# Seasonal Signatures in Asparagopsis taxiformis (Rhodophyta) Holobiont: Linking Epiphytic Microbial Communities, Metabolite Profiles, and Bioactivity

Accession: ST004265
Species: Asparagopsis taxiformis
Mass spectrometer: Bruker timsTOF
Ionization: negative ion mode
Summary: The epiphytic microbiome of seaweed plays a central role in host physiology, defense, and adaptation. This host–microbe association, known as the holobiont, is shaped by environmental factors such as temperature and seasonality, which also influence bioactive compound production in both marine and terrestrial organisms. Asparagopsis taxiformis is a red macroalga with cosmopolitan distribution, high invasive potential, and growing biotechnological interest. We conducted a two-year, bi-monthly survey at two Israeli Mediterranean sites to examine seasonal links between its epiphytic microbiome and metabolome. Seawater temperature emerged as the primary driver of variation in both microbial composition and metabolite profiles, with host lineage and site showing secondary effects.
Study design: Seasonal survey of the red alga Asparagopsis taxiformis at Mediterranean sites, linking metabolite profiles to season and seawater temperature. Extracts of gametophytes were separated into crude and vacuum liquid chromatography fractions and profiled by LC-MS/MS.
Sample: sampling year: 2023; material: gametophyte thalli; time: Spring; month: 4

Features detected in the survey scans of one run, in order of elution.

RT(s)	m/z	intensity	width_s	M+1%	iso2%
69	255.2337	1.5e3	28	-	-
69	332.8445	1.4e3	31	-	-
74	256.8913	3.6e3	87	-	-
79	355.8499	1.2e3	11	-	-
82	285.8799	1.4e3	11	-	-
84	446.6746	1.2e3	8	-	-
86	302.8671	1.2e3	13	-	-
91	252.8937	2.1e3	88	-	-
93	232.8972	1.7e3	50	-	-
94	204.9144	1.3e3	10	-	-
97	382.8186	1.3e3	8	-	-
98	230.8318	1.2e3	10	-	-
100	178.9176	1.9e3	42	-	-
102	146.0251	2.6e3	68	-	-
103	116.9508	2.4e3	144	-	-
108	255.2335	1.4e3	20	-	-
110	235.9057	2.1e3	153	-	-
110	285.8796	1.7e3	45	-	-
112	198.9542	1.8e3	92	-	-
112	446.6745	1.4e3	15	-	-
113	388.8352	2.4e3	123	-	-
113	305.8765	1.4e3	10	-	-
114	176.9199	1.8e3	36	-	-
115	206.9504	1.5e3	10	-	-
115	262.9085	1.2e3	11	-	-
116	190.9191	1.2e3	10	-	-
119	358.8429	2.5e3	51	-	-
119	122.9678	1.3e3	22	-	-
121	156.9435	3.1e3	107	-	-
123	264.9263	1.9e3	161	-	-
125	428.8276	1.8e3	99	-	-
127	306.8984	1.5e3	11	-	-
129	173.0137	1.1e3	6	-	-
132	188.9057	1.4e3	14	-	-
132	226.8336	1.3e3	9	-	-
136	306.8304	2.4e3	62	-	-
137	304.8323	2.6e3	60	-	-
139	310.8391	1.2e3	14	-	-
140	262.9081	1.3e3	16	-	-
143	132.9822	1.1e3	19	-	-
149	204.9144	1.5e3	56	-	-
149	250.7540	1.1e3	10	-	-
155	306.8979	1.9e3	14	-	-
158	255.2334	1.5e3	46	-	-
175	370.7608	1.1e3	5	-	-
182	214.8355	1.6e3	27	-	-
195	218.8309	1.3e3	10	-	-
195	198.9541	1.3e3	8	-	-
197	255.2334	1.4e3	30	-	-
199	428.8277	1.5e3	8	-	-
208	256.8913	1.2e3	13	-	-
209	306.8983	1.6e3	89	-	-
210	250.8129	1.7e3	36	-	-
211	100.9858	1.1e3	10	-	-
213	204.9139	1.7e3	36	-	-
213	428.8283	1.2e3	8	-	-
215	388.8355	1.2e3	8	-	-
219	100.9861	1.2e3	12	-	-
223	246.9271	4.6e3	24	-	-
223	414.8500	2.1e3	34	-	-
223	356.8451	1.3e3	10	-	-
224	288.8879	2.8e3	187	-	-
225	412.8523	1.7e3	17	-	-
227	252.7522	1.2e3	8	-	-
228	434.8447	1.7e3	103	-	-
228	500.8165	1.4e3	17	-	-
229	248.8154	2.0e3	70	-	-
231	294.8442	2.9e3	41	-	-
232	272.8234	2.4e3	27	-	-
234	328.8803	3.6e3	174	-	-
234	276.8190	2.9e3	26	-	-
234	338.8343	1.9e3	37	-	-
234	296.8425	1.6e3	35	-	-
236	543.6271	1.9e3	32	-	-
237	274.8213	5.1e3	28	-	-
240	230.8312	1.3e3	12	-	-
241	545.6250	1.7e3	30	-	-
243	292.8463	1.9e3	57	-	-
243	412.8529	1.2e3	7	-	-
244	100.9860	1.4e3	15	-	-
245	500.8160	1.5e3	12	-	-
246	394.8518	2.9e3	146	-	-
247	162.9605	1.4e3	35	-	-
250	140.9786	1.2e3	11	-	-
251	138.0199	4.9e3	19	-	-
251	276.8109	1.9e3	16	-	-
251	278.8083	1.7e3	10	-	-
251	230.8315	1.2e3	4	-	-
255	209.0954	3.5e3	20	-	-
258	420.1882	2.6e3	8	-	-
258	422.6753	1.6e3	21	-	-
260	100.9860	1.4e3	10	-	-
261	262.9085	1.4e3	11	-	-
262	462.6698	2.1e3	38	-	-
262	195.0668	1.5e3	11	-	-
263	468.6639	2.0e3	29	-	-
263	414.7514	1.9e3	59	-	-
264	435.8153	2.1e3	15	-	-
264	444.6574	1.3e3	7	-	-
264	437.8122	1.3e3	4	-	-
268	290.7672	3.2e3	149	-	-
269	268.8283	1.7e3	22	-	-
269	140.9196	1.3e3	46	-	-
270	296.7610	3.0e3	148	-	-
270	310.8578	1.4e3	5	-	-
270	182.9893	1.3e3	46	-	-
271	508.5898	3.3e3	9	-	-
271	354.8478	1.7e3	11	-	-
271	350.8518	1.7e3	9	-	-
272	510.5881	3.1e3	10	-	-
272	352.8501	2.8e3	15	-	-
272	195.1029	2.3e3	19	-	-
272	308.8600	2.2e3	12	-	-
272	512.5860	1.6e3	8	-	-
272	506.5928	1.6e3	6	-	-
273	412.8528	1.5e3	8	-	-
274	318.7616	2.1e3	12	-	-
274	218.8316	1.7e3	22	-	-
275	324.7558	2.3e3	19	-	-
275	145.0492	1.9e3	10	-	-
276	436.7708	1.5e3	9	-	-
277	438.7693	1.5e3	7	-	-
280	143.1080	1.5e3	7	-	-
281	382.7431	1.2e3	7	-	-
282	364.7320	3.7e3	16	-	-
282	426.7519	1.5e3	16	-	-
282	370.8603	1.3e3	12	-	-
283	304.8317	3.2e3	13	-	-
283	306.8287	2.0e3	10	-	-
283	470.6743	1.7e3	10	-	-
283	368.7276	1.6e3	11	-	-
283	390.7486	1.5e3	9	-	-
283	388.7495	1.3e3	14	-	-
283	440.8619	1.2e3	10	-	-
284	366.7299	4.0e3	17	-	-
284	380.7457	2.9e3	17	-	-
284	378.7475	2.8e3	20	-	-
284	162.9605	1.6e3	26	-	-
285	434.7552	1.9e3	7	-	-
285	302.8343	1.7e3	7	-	-
285	368.8448	1.5e3	13	-	-
285	362.7342	1.5e3	5	-	-
285	376.7502	1.5e3	13	-	-
287	436.7529	1.4e3	4	-	-
288	438.7686	1.7e3	6	-	-
289	436.7709	2.0e3	7	-	-
289	471.6879	1.9e3	6	-	-
289	276.8194	1.7e3	35	-	-
289	467.6918	1.5e3	5	-	-
289	600.6381	1.3e3	7	-	-
290	591.6135	4.7e3	35	-	-
290	314.8168	4.0e3	19	-	-
290	316.8148	3.6e3	17	-	-
290	469.6887	1.9e3	10	-	-
291	253.1451	1.9e3	10	-	-
291	209.1548	1.8e3	7	-	-
292	593.6118	3.3e3	34	-	-
292	332.7194	2.4e3	20	-	-
292	116.8936	1.5e3	13	-	-
294	410.8555	3.7e3	13	-	-
294	392.7635	3.0e3	26	-	-
294	408.8570	2.5e3	8	-	-
294	412.8531	2.5e3	16	-	-
294	274.8215	1.8e3	41	-	-
294	312.8369	1.7e3	14	-	-
294	232.9281	1.5e3	10	-	-
295	390.7658	3.1e3	23	-	-
295	310.8391	2.7e3	26	-	-
295	120.9098	1.9e3	135	-	-
295	280.0831	1.8e3	8	-	-
295	476.7843	1.5e3	10	-	-
296	340.9042	4.0e3	10	-	-
296	344.9002	3.8e3	12	-	-
296	589.6155	3.4e3	34	-	-
296	412.6864	2.7e3	21	-	-
296	230.9307	1.7e3	8	-	-
296	308.8412	1.5e3	16	-	-
296	114.8958	1.3e3	12	-	-
297	414.6837	4.1e3	60	-	-
297	620.5426	1.7e3	7	-	-
297	474.7868	1.5e3	11	-	-
298	556.6768	2.2e3	34	-	-
298	622.5407	2.0e3	11	-	-
300	536.7022	4.4e3	8	-	-
300	540.6979	4.1e3	11	-	-
300	652.5983	2.3e3	9	-	-
300	554.6785	1.8e3	7	-	-
300	624.5399	1.4e3	7	-	-
300	558.6744	1.4e3	5	-	-
301	305.9643	2.8e3	10	-	-
301	650.6000	2.5e3	9	-	-
301	169.1234	2.0e3	5	-	-
301	368.8449	1.5e3	6	-	-
302	181.1351	2.9e3	9	-	-
302	310.0944	2.4e3	9	-	-
302	378.8290	1.6e3	9	-	-
303	376.8319	1.3e3	6	-	-
305	564.5987	2.8e3	16	-	-
305	562.6003	2.8e3	15	-	-
305	566.6938	2.5e3	22	-	-
